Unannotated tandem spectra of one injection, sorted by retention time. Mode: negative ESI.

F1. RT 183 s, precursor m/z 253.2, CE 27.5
234.5 41
210.2 45
209.1 497
178.0 183
132.1 39
131.1 999
121.0 46
113.1 32
74.0 58

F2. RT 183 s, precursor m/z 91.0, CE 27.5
90.9 999
89.0 24
71.0 69
59.0 54

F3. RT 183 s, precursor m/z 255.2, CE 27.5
255.4 241
241.1 205
240.0 999
238.3 76
237.1 326
228.2 43
227.0 93
212.1 899
211.0 228
198.1 39
167.0 46
131.6 83
111.0 41

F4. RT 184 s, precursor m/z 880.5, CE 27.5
866.1 58
865.2 225
859.0 302
858.2 999
849.0 67
843.6 84
842.9 82
837.2 58
836.2 254

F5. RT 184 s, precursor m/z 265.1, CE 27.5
223.0 46
206.0 133
195.1 95
194.0 999
151.9 34

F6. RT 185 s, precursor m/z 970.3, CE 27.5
960.9 50
953.0 364
952.1 999
786.6 197
785.9 181
777.1 106
746.0 96
738.0 83
737.1 222
349.1 58

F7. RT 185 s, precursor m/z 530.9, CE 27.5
265.0 999

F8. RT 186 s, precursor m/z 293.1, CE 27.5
250.0 117
249.0 999

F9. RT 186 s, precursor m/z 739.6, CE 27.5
629.4 76
628.5 999

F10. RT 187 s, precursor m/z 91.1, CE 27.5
90.9 999
89.0 28
71.0 83
59.0 48

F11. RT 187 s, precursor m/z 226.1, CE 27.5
183.0 34
182.0 367
181.0 999

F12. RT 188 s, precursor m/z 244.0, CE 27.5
226.9 999
226.1 144

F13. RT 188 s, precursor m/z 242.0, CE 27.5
224.9 999

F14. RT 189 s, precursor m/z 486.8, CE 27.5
244.0 823
243.2 150
241.9 999
227.0 51
225.0 70

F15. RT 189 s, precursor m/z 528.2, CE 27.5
508.9 35
390.2 35
367.3 134
366.2 999
335.3 47
334.2 292
300.2 31

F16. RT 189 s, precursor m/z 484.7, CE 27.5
241.9 999
224.9 61

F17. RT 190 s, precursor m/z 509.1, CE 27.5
245.0 72
243.9 764
243.2 240
241.9 999
227.0 160
226.0 51
225.0 156

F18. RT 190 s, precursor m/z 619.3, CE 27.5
602.0 40
601.1 55
585.3 69
576.5 263
575.4 999
504.5 70
409.2 171
375.1 91
365.3 50
310.0 40
254.8 40
226.1 218
211.2 142
208.1 142

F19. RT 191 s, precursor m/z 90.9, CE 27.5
90.9 999
89.1 30
71.0 59
59.0 46

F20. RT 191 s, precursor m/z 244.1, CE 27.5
228.0 114
226.9 999
226.2 189
225.2 49
198.9 40

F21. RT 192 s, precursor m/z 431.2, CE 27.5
413.2 62
386.0 44
352.2 222
351.2 999
350.3 110
349.2 567
320.2 234
319.2 797
305.3 157
287.4 53
275.3 121
274.6 68
273.2 96
243.1 48

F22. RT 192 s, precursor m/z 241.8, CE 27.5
225.0 999
197.0 30

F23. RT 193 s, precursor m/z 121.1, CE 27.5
120.9 999
77.0 20

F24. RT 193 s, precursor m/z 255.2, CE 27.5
255.2 650
241.0 120
240.2 123
238.1 196
236.9 999
236.0 297
226.0 76
224.8 306
212.1 213
211.2 283
210.0 317
192.0 103
183.0 224
175.2 84

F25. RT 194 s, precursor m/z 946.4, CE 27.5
935.6 34
929.4 141
928.3 367
926.9 32
917.5 518
916.6 999
898.5 95
829.5 40
483.3 96
482.3 254

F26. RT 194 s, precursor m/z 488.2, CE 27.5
409.3 164
408.1 999
406.2 126
376.2 78

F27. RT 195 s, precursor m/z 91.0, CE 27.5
90.9 999
89.0 39
71.0 68
58.9 46

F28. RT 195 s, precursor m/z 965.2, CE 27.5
951.6 32
950.7 999
950.0 761
946.9 83
945.9 34
942.2 197
941.2 255
934.4 36
933.1 34
852.2 33
783.0 32

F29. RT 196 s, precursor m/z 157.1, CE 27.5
157.0 999
141.0 18
138.9 46
138.1 15
129.0 9
127.9 6
127.1 7
114.2 13
113.1 79
110.9 13
99.9 6
97.9 7
95.3 12
83.0 5

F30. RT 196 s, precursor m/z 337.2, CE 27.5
294.1 78
293.1 999

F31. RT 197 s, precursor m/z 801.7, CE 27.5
691.1 190
690.1 999

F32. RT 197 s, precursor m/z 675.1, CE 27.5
338.2 132
337.1 999
294.1 37
293.1 353
277.0 92

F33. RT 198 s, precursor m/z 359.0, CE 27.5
316.2 166
315.1 999
314.2 72
313.1 60

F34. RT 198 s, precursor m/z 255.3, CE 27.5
255.2 829
240.0 221
238.1 285
237.1 999
226.1 939
224.2 172
222.5 155
212.0 353
211.2 561
197.2 147
193.2 317
189.4 171
181.6 123
169.0 313

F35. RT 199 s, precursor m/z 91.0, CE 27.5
90.9 999
88.9 32
71.0 51
59.0 52

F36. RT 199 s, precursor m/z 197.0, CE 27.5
180.9 206
179.0 55
164.9 352
153.9 88
152.9 85
124.9 999

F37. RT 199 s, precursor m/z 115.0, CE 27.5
115.1 999
97.1 6
71.0 36

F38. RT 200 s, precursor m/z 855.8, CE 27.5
839.2 424
837.9 397
837.1 773
825.4 633
824.3 643
823.2 999
818.5 215
814.1 309
809.6 450
801.1 528
744.6 570
582.8 266
497.9 209
420.4 249

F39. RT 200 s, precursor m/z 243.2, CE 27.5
226.9 317
226.1 186
225.1 999
201.1 31
200.0 568
199.2 463
198.5 55
183.0 121
182.3 111
181.1 241
168.2 76
131.1 44
73.8 56

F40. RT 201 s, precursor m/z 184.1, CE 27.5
167.1 177
165.0 967
140.9 187
140.1 121
139.0 999
125.0 140
123.2 172
119.1 130
112.9 114
109.0 212
101.0 105
93.0 99
89.0 571
56.9 88

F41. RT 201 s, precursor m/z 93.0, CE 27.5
93.0 999
92.3 44

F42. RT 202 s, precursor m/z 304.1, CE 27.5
260.1 999
226.2 40

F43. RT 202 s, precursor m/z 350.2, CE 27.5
263.1 999
245.0 237
211.1 115

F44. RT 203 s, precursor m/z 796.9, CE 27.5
786.2 45
785.1 999
784.4 487
779.2 260
773.8 36
753.6 45
752.5 801
746.8 31
740.5 33
704.1 42

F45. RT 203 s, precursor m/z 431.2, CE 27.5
412.3 51
355.4 107
352.3 193
351.2 753
350.1 187
349.1 999
320.3 127
319.2 797
317.1 84
305.2 390
290.2 59
275.2 116
273.2 202
241.2 121

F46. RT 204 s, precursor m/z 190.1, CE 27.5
190.0 403
175.0 173
148.0 107
147.0 999
145.6 30

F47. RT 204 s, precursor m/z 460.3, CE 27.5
282.0 125
281.0 999
136.9 42

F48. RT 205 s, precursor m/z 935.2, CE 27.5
926.2 401
924.4 61
918.0 121
917.2 341
916.2 83
913.4 66
639.2 65
638.2 206
637.2 799
620.3 121
619.3 423
557.4 99
540.3 306
539.3 999

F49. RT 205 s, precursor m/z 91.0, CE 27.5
90.9 999
88.9 37
71.0 53
58.9 59

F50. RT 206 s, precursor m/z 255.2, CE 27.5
255.3 110
240.8 37
240.0 69
238.3 143
237.1 999
212.0 64
211.2 117
210.0 38
194.3 166
193.2 585
154.0 151
152.2 48
125.2 37
121.1 35

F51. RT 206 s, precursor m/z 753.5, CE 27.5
642.5 543
641.4 999

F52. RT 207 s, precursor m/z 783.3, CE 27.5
774.7 918
773.9 999
765.9 43
765.1 238
745.8 49
720.5 50
719.5 86
718.9 57
641.3 33

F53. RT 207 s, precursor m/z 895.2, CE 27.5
881.0 54
880.1 999
877.1 115
871.5 504
870.9 414
866.0 103
865.2 797
862.2 54
856.6 188
856.0 102
851.0 35
850.2 222
841.2 59
835.2 30

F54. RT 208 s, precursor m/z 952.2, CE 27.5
937.9 88
937.1 999
934.1 107
928.6 724
927.8 550
922.6 611
922.0 499
919.6 95
918.9 49
913.6 286
912.9 191
908.0 48
907.2 240
892.1 50

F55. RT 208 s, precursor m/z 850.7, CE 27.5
740.4 107
739.5 999

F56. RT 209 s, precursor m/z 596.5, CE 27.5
586.3 397
581.0 153
580.3 130
576.6 999
570.6 99
566.6 172

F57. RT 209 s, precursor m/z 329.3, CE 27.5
312.2 82
311.2 342
285.2 41
272.2 169
271.1 999
267.1 31
253.1 61

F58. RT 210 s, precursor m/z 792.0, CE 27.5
780.8 225
780.1 999
774.6 341
773.7 50
748.2 516
747.5 245
741.9 55
699.3 39

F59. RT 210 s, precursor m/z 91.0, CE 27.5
91.1 999
89.0 28
75.0 7
70.9 43
59.0 72

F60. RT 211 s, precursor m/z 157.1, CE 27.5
157.1 999
139.1 82
138.1 6
129.1 21
125.0 6
114.1 8
113.0 51
112.1 7
93.9 7
87.0 5
58.9 7

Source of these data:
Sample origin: Rattus norvegicus
Mass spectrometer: Thermo Q Exactive Orbitrap
Sample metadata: material: brain tissue; method: negative mode, reversed phase C18-PFP; chromatography: Reversed phase; ACE Excel 2 C18-PFP (100 x 2.1mm, 2um)
Project: Cocaine administration and withdrawal
Repository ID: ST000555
